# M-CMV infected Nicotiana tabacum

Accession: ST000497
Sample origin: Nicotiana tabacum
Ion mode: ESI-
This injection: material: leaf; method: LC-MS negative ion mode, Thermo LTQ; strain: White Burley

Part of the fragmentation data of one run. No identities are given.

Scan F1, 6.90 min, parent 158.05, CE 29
<peaks>
112.92, 2
139.03, 2
158.05, 100
</peaks>

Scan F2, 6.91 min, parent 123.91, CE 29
<peaks>
61.65, 100
79.57, 70
104.01, 4
104.89, 7
123.82, 35
</peaks>

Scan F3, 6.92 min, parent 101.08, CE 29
<peaks>
72.87, 1
73.89, 1
81.91, 2
100.83, 100
</peaks>

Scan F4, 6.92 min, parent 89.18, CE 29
<peaks>
88.75, 100
</peaks>

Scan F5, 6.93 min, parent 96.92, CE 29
<peaks>
52.70, 3
96.72, 100
</peaks>

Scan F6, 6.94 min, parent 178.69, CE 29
<peaks>
116.78, 4
134.67, 100
142.87, 5
160.81, 23
</peaks>

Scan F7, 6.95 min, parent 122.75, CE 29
<peaks>
59.18, 7
61.95, 1
77.84, 6
80.03, 1
88.95, 1
93.90, 5
103.93, 7
104.81, 10
122.92, 100
</peaks>

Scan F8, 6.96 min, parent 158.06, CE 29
<peaks>
113.03, 3
128.92, 1
138.92, 1
158.11, 100
</peaks>

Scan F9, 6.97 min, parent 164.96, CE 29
<peaks>
59.72, 9
60.64, 7
73.70, 10
74.65, 23
75.88, 6
86.75, 12
90.96, 5
92.84, 8
100.79, 12
101.81, 100
102.73, 16
103.75, 7
104.86, 8
117.93, 5
119.40, 5
120.80, 24
131.80, 13
132.91, 20
135.35, 13
136.17, 18
136.88, 68
145.89, 4
146.95, 16
148.92, 42
150.05, 4
164.80, 29
</peaks>

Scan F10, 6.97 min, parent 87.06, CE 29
<peaks>
85.82, 10
86.77, 100
</peaks>

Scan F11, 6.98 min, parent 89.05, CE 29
<peaks>
75.00, 1
88.77, 100
</peaks>

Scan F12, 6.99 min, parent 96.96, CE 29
<peaks>
52.64, 3
96.66, 100
</peaks>

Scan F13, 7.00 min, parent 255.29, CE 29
<peaks>
88.80, 1
137.19, 1
139.16, 2
142.69, 2
197.28, 6
210.23, 9
211.03, 15
211.79, 6
212.85, 8
225.15, 3
226.03, 12
227.03, 1
227.93, 5
230.80, 5
232.93, 2
237.29, 23
238.33, 8
239.53, 1
242.75, 6
245.38, 3
249.03, 4
255.14, 100
</peaks>

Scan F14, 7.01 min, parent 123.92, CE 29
<peaks>
61.74, 100
79.51, 73
104.85, 9
123.76, 24
</peaks>

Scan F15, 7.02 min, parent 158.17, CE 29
<peaks>
112.85, 1
128.89, 1
138.82, 2
158.02, 100
</peaks>

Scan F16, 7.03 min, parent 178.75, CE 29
<peaks>
118.80, 5
134.78, 100
160.88, 25
</peaks>

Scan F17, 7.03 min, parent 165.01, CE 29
<peaks>
60.89, 10
73.63, 25
74.84, 18
75.77, 5
84.75, 4
86.84, 6
92.73, 15
101.08, 23
101.84, 100
102.84, 16
103.94, 6
116.78, 4
117.90, 6
118.88, 8
119.96, 6
120.94, 28
122.02, 5
131.88, 10
132.76, 18
133.96, 5
135.92, 32
136.89, 76
145.76, 5
146.86, 16
148.85, 26
149.91, 11
165.06, 26
</peaks>

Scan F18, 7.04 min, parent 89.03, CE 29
<peaks>
87.78, 8
88.72, 100
</peaks>

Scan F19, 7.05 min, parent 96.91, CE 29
<peaks>
52.70, 3
96.71, 100
</peaks>

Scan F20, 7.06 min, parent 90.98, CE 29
<peaks>
88.81, 1
90.87, 100
</peaks>

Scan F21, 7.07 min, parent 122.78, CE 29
<peaks>
58.68, 3
59.79, 4
77.90, 6
102.69, 3
103.90, 6
104.64, 4
122.84, 100
</peaks>

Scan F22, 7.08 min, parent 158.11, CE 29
<peaks>
112.85, 2
128.96, 1
138.92, 2
141.14, 1
158.03, 100
</peaks>

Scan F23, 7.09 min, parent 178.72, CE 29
<peaks>
134.85, 100
160.82, 14
</peaks>

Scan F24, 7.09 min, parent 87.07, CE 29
<peaks>
86.70, 100
</peaks>

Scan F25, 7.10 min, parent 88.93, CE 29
<peaks>
87.83, 9
88.77, 100
</peaks>

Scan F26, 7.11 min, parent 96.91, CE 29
<peaks>
52.70, 3
96.65, 100
</peaks>

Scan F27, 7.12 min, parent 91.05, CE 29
<peaks>
58.93, 1
88.70, 1
90.76, 100
</peaks>

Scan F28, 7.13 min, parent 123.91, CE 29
<peaks>
61.82, 100
78.99, 12
79.74, 76
103.84, 7
104.85, 13
123.85, 36
</peaks>

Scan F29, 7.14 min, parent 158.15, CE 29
<peaks>
112.86, 2
129.00, 1
138.87, 1
157.96, 100
</peaks>

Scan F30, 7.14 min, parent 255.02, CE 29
<peaks>
89.11, 4
112.94, 3
127.89, 2
153.15, 2
157.94, 3
169.06, 2
171.11, 4
172.35, 4
177.08, 5
181.93, 5
192.14, 7
194.11, 2
210.17, 8
211.18, 15
212.08, 10
213.02, 10
215.77, 3
219.00, 5
222.00, 1
224.74, 6
234.18, 4
236.12, 3
237.19, 24
238.99, 6
248.87, 5
251.95, 4
255.24, 100
</peaks>

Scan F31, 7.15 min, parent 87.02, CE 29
<peaks>
85.92, 12
86.77, 100
</peaks>

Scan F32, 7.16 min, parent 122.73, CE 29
<peaks>
58.69, 3
59.91, 6
77.82, 5
92.06, 1
102.04, 1
103.80, 4
104.89, 11
122.73, 100
</peaks>

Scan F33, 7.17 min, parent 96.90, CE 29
<peaks>
52.62, 3
96.61, 100
</peaks>

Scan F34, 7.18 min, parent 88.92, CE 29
<peaks>
87.74, 8
88.76, 100
</peaks>

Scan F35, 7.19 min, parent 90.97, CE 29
<peaks>
89.02, 1
90.70, 100
</peaks>

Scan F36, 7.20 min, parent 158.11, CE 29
<peaks>
112.99, 2
113.96, 1
128.93, 1
138.94, 2
140.90, 1
158.03, 100
</peaks>

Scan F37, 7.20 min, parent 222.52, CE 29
<peaks>
178.71, 100
196.92, 7
200.79, 5
205.07, 7
208.97, 17
209.84, 6
222.22, 5
</peaks>

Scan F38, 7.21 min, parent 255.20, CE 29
<peaks>
128.97, 2
138.66, 4
140.97, 6
157.00, 1
179.85, 2
181.29, 2
183.23, 2
190.97, 2
193.35, 2
196.93, 6
209.11, 1
211.07, 7
229.16, 2
233.47, 2
235.37, 5
236.16, 4
237.04, 20
238.06, 2
238.94, 2
240.87, 8
242.90, 6
245.81, 2
255.18, 100
</peaks>

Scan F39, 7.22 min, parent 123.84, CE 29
<peaks>
61.75, 100
79.61, 76
91.71, 4
104.83, 11
123.83, 39
</peaks>

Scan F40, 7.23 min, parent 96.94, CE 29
<peaks>
52.73, 3
96.69, 100
</peaks>

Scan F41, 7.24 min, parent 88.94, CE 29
<peaks>
70.94, 1
88.78, 100
</peaks>

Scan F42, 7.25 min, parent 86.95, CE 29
<peaks>
85.78, 6
86.68, 100
</peaks>

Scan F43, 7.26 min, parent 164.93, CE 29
<peaks>
60.62, 16
73.83, 22
74.84, 18
76.03, 15
83.55, 5
84.76, 13
90.65, 7
92.87, 15
96.58, 4
100.96, 10
101.96, 94
102.93, 21
104.30, 8
114.83, 13
115.92, 7
117.84, 11
119.65, 15
120.96, 54
121.91, 5
131.94, 13
132.82, 40
135.62, 62
136.88, 100
146.50, 22
147.12, 32
148.82, 90
149.92, 28
164.94, 56
</peaks>

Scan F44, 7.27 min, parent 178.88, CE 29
<peaks>
88.83, 7
134.71, 100
142.87, 4
160.79, 15
</peaks>

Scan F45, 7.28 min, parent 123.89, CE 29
<peaks>
61.12, 7
61.82, 100
79.11, 16
79.73, 56
103.81, 5
104.81, 8
123.80, 30
</peaks>

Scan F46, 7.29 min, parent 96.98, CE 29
<peaks>
52.73, 3
96.77, 100
</peaks>

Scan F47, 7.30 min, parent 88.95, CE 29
<peaks>
87.98, 13
88.79, 100
</peaks>

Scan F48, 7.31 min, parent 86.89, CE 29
<peaks>
85.78, 9
86.71, 100
</peaks>

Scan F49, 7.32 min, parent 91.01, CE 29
<peaks>
90.56, 100
</peaks>

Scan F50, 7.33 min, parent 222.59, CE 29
<peaks>
178.07, 5
178.73, 100
200.13, 10
204.91, 6
208.95, 20
209.87, 10
222.97, 18
</peaks>

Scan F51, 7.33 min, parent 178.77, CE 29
<peaks>
88.79, 4
134.78, 100
160.94, 18
</peaks>
